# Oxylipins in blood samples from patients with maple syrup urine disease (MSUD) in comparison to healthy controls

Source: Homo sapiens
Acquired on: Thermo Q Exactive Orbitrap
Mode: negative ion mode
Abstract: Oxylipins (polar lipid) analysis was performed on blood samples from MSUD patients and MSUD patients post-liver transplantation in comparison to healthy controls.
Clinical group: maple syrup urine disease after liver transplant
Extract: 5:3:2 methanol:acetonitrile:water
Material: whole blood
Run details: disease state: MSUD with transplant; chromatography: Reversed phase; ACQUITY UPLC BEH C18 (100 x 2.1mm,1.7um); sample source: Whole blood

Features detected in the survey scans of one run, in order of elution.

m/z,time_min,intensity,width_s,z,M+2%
236.140,1.44,1.6e5,47,-,-
164.934,1.44,1.5e5,59,-,-
210.124,1.44,1.1e5,49,-,-
354.922,1.44,1.0e5,40,-,-
122.060,1.44,8.8e4,11,-,-
118.050,1.44,8.2e4,18,-,-
293.088,1.44,6.8e4,4,-,-
321.870,1.44,2.0e5,50,-,-
186.929,1.44,1.4e5,45,-,-
767.297,1.44,1.3e5,11,-,-
254.067,1.44,8.3e4,7,-,-
333.149,1.45,1.6e5,19,-,-
146.024,1.45,1.2e5,12,-,-
490.187,1.45,7.0e4,8,-,-
322.887,1.45,6.8e4,6,-,-
159.076,1.46,8.8e4,16,-,-
237.124,1.46,7.8e4,12,-,-
266.151,1.46,7.3e4,8,-,-
484.174,1.47,2.4e5,16,-,-
283.082,1.47,2.0e5,13,-,-
186.997,1.47,1.8e5,6,-,-
172.097,1.47,1.6e5,24,-,-
317.118,1.47,9.1e4,8,-,-
177.033,1.47,7.9e4,17,-,-
112.998,1.47,7.8e4,6,-,-
164.071,1.47,6.7e4,2,-,-
221.104,1.49,2.4e5,32,-,-
275.152,1.50,8.1e4,10,-,-
207.124,1.50,7.1e4,8,-,-
163.087,1.50,2.4e5,58,-,-
264.136,1.50,8.4e4,2,-,-
151.087,1.51,2.5e5,58,-,-
108.055,1.51,1.1e5,48,-,-
173.056,1.51,7.0e4,5,-,-
335.874,1.52,5.2e5,57,-,-
181.097,1.52,3.2e5,55,-,-
179.082,1.52,2.8e5,58,-,-
170.093,1.52,1.9e5,55,-,-
480.797,1.52,1.8e5,47,-,-
235.120,1.52,1.8e5,31,-,-
234.125,1.52,1.2e5,43,-,-
191.082,1.52,9.9e4,47,-,-
165.066,1.52,5.6e5,58,-,-
149.071,1.52,5.4e5,59,-,-
194.093,1.52,5.2e5,58,-,-
167.082,1.52,5.1e5,55,-,-
137.071,1.52,4.7e5,56,-,-
153.102,1.52,4.7e5,58,-,-
141.066,1.52,4.5e5,61,-,-
217.109,1.52,4.0e5,34,-,-
206.093,1.52,3.8e5,58,-,-
205.109,1.52,3.7e5,37,-,-
180.077,1.52,3.7e5,28,-,-
197.092,1.52,3.7e5,54,-,-
198.088,1.52,3.6e5,57,-,-
190.098,1.52,3.5e5,61,-,-
236.104,1.52,3.3e5,37,-,-
208.109,1.52,3.2e5,56,-,-
111.055,1.52,2.8e5,58,-,-
192.077,1.52,2.6e5,29,-,-
188.082,1.52,2.3e5,64,-,-
256.130,1.52,2.2e5,36,-,-
224.104,1.52,2.1e5,57,-,-
195.077,1.52,2.0e5,27,-,-
251.115,1.52,1.7e5,23,-,-
179.093,1.52,1.6e5,61,-,-
205.073,1.52,1.5e5,23,-,-
193.098,1.52,1.4e5,38,-,-
199.108,1.52,1.3e5,55,-,-
204.077,1.52,1.3e5,28,-,-
195.088,1.52,1.2e5,28,-,-
248.900,1.52,1.2e5,46,-,-
194.056,1.52,1.1e5,23,-,-
218.104,1.52,1.0e5,42,-,-
156.085,1.52,9.8e4,40,-,-
214.083,1.52,9.7e4,29,-,-
209.093,1.52,9.6e4,43,-,-
200.093,1.52,9.5e4,31,-,-
181.072,1.52,9.0e4,3,-,-
277.131,1.52,8.8e4,31,-,-
226.119,1.52,8.1e4,34,-,-
140.034,1.52,7.8e4,2,-,-
550.244,1.52,7.1e4,5,-,-
176.082,1.53,4.1e5,63,-,-
189.010,1.53,2.8e5,14,-,-
220.109,1.53,2.4e5,32,-,-
184.097,1.53,2.0e5,27,-,-
222.124,1.53,1.5e5,57,-,-
218.093,1.53,1.2e5,27,-,-
238.120,1.53,1.2e5,51,-,-
161.071,1.53,1.0e5,43,-,-
215.103,1.53,1.0e5,56,-,-
259.130,1.53,9.1e4,15,-,-
180.113,1.53,8.2e4,34,-,-
312.122,1.53,7.9e4,3,-,-
286.921,1.53,7.5e4,4,-,-
478.187,1.53,3.3e5,12,1,-
147.920,1.53,2.0e5,57,-,-
261.029,1.53,8.0e4,6,-,-
446.160,1.54,1.4e5,15,-,-
343.973,1.54,7.1e4,6,-,-
107.049,1.54,5.8e5,13,-,-
132.922,1.54,2.3e5,277,-,-
164.947,1.54,2.1e5,56,-,-
146.081,1.54,1.9e5,40,-,-
199.058,1.54,1.5e5,14,-,-
204.114,1.54,1.5e5,60,-,-
244.966,1.54,1.1e5,15,-,-
306.957,1.54,9.4e4,13,-,-
149.054,1.54,8.2e4,24,-,-
188.884,1.54,6.9e4,4,-,-
182.093,1.55,4.3e5,59,-,-
188.006,1.55,3.0e5,14,-,-
196.108,1.55,2.2e5,56,-,-
202.098,1.55,1.6e5,65,-,-
160.975,1.55,1.6e5,68,-,-
156.077,1.55,1.6e5,36,-,-
223.120,1.55,1.1e5,33,-,-
195.113,1.55,1.0e5,18,-,-
227.104,1.55,9.4e4,43,-,-
150.055,1.55,8.7e4,9,-,-
184.108,1.55,7.8e4,8,-,-
241.109,1.55,7.6e4,2,-,-
143.045,1.55,4.6e5,59,-,-
168.113,1.55,2.0e5,59,-,-
174.077,1.55,1.3e5,62,-,-
177.066,1.55,1.2e5,37,-,-
232.109,1.55,9.2e4,26,-,-
519.221,1.55,8.5e4,15,-,-
223.108,1.55,6.7e4,2,-,-
230.104,1.56,1.2e5,32,-,-
168.040,1.56,9.2e4,23,-,-
168.066,1.56,8.9e4,39,-,-
173.056,1.56,7.3e4,1,-,-
126.066,1.56,6.8e4,6,-,-
163.050,1.57,1.0e5,25,-,-
154.894,1.57,9.3e4,43,-,-
316.965,1.57,7.5e4,8,-,-
254.995,1.57,1.4e5,14,-,-
199.882,1.57,8.3e4,43,-,-
464.187,1.58,1.0e5,15,-,-
136.893,1.58,8.8e4,26,-,-
158.071,1.58,8.6e4,29,-,-
560.158,1.58,9.1e4,13,-,-
140.058,1.59,8.6e4,40,-,-
214.048,1.59,7.8e4,15,-,-
252.099,1.59,7.2e4,1,-,-
187.072,1.59,1.4e5,59,-,-
159.076,1.59,8.4e4,16,-,-
165.041,1.59,8.1e4,5,-,-
181.061,1.60,1.2e5,56,-,-
104.042,1.60,7.5e4,16,-,-
257.115,1.60,6.8e4,3,-,-
201.087,1.61,2.3e5,54,-,-
136.892,1.61,9.2e4,7,-,-
260.115,1.62,1.1e5,27,-,-
137.054,1.62,9.6e4,24,-,-
173.092,1.62,8.1e4,11,-,-
268.130,1.62,7.8e4,9,-,-
207.124,1.62,7.6e4,2,-,-
242.105,1.62,7.5e4,9,-,-
354.993,1.62,7.5e4,10,-,-
210.088,1.62,2.3e5,27,-,-
208.072,1.62,1.0e5,25,-,-
532.198,1.62,8.7e4,16,-,-
209.129,1.62,8.1e4,6,-,-
264.933,1.62,7.4e4,6,-,-
103.013,1.62,7.1e4,4,-,-
275.152,1.62,6.9e4,2,-,-
202.108,1.63,2.0e5,29,-,-
185.092,1.63,1.6e5,58,-,-
193.109,1.63,1.3e5,60,-,-
228.099,1.63,1.0e5,38,-,-
112.998,1.63,8.2e4,5,-,-
216.124,1.63,7.9e4,7,-,-
237.099,1.64,2.0e5,33,-,-
263.115,1.64,1.0e5,24,-,-
254.067,1.64,9.1e4,5,-,-
173.118,1.64,7.1e4,3,-,-
123.066,1.64,7.1e4,16,-,-
153.029,1.64,8.3e4,22,-,-
191.056,1.65,1.5e5,29,-,-
151.070,1.65,1.3e5,33,-,-
151.039,1.65,1.1e5,34,-,-
118.050,1.66,7.4e4,14,-,-
126.018,1.66,7.8e4,16,-,-
122.071,1.67,1.0e5,37,-,-
565.048,1.67,8.2e4,6,-,-
246.100,1.67,8.1e4,15,-,-
154.927,1.67,7.5e4,12,-,-
264.971,1.67,6.9e4,7,-,-
133.059,1.67,6.8e4,25,-,-
130.982,1.67,2.8e5,125,-,-
105.044,1.67,2.4e5,63,-,-
167.056,1.67,1.0e5,26,-,-
214.073,1.67,8.2e4,19,-,-
364.877,1.68,7.7e4,6,-,-
249.099,1.71,8.9e4,19,-,-
112.998,1.71,7.6e4,8,-,-
254.115,1.71,8.4e4,32,-,-
